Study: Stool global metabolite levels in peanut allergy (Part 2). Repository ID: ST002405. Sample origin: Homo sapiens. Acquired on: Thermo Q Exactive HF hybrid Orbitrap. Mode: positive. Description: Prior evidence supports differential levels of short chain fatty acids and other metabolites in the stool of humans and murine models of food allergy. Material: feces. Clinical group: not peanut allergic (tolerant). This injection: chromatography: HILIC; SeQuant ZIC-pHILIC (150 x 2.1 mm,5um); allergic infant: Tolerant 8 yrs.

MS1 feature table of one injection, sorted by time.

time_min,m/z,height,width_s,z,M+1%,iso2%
9.95,161.1308,1.6e5,10,-,-,-
9.95,112.0762,1.5e5,13,-,-,-
9.95,161.1003,1.5e5,6,-,-,-
9.95,145.0500,1.5e5,12,-,-,-
9.95,166.5622,1.4e5,15,-,-,-
9.98,144.1023,6.0e5,15,-,-,-
9.98,260.1227,4.7e5,18,-,-,-
9.98,220.1175,4.4e5,30,-,-,-
9.98,190.0719,4.3e5,12,-,-,-
9.98,268.0941,2.0e5,8,-,-,-
9.98,145.7001,1.8e5,14,-,-,-
9.98,208.1180,1.6e5,4,-,-,-
9.98,146.5373,1.6e5,15,-,-,-
9.98,165.5457,1.4e5,11,-,-,-
10.00,232.1474,5.8e5,14,-,-,-
10.00,88.0764,2.8e5,9,-,-,-
10.00,294.1164,2.6e5,24,-,-,-
10.00,146.1357,2.3e5,15,-,-,-
10.00,146.1816,2.0e5,12,-,-,-
10.00,230.1013,2.0e5,18,-,-,-
10.00,143.0709,1.6e5,12,-,-,-
10.00,327.1356,1.5e5,12,-,-,-
10.00,166.0752,1.4e5,12,-,-,-
10.03,331.0974,7.8e5,9,-,-,-
10.03,74.0244,4.4e5,14,-,-,-
10.03,75.0270,2.2e5,15,-,-,-
10.03,87.0447,2.1e5,15,-,-,-
10.03,133.1059,1.8e5,26,-,-,-
10.03,132.0659,1.8e5,9,-,-,-
10.03,274.1858,1.5e5,11,-,-,-
10.03,165.5475,1.4e5,11,-,-,-
10.05,167.0532,8.0e5,11,-,-,-
10.05,331.1005,6.6e5,11,-,-,-
10.05,172.0674,5.9e5,12,-,-,-
10.05,102.0556,4.7e5,9,-,-,-
10.05,130.0868,4.3e5,11,-,-,-
10.05,260.1253,3.9e5,21,-,-,-
10.05,291.1532,3.5e5,14,-,-,-
10.05,174.0344,3.1e5,13,-,-,-
10.05,139.0184,2.5e5,14,-,-,-
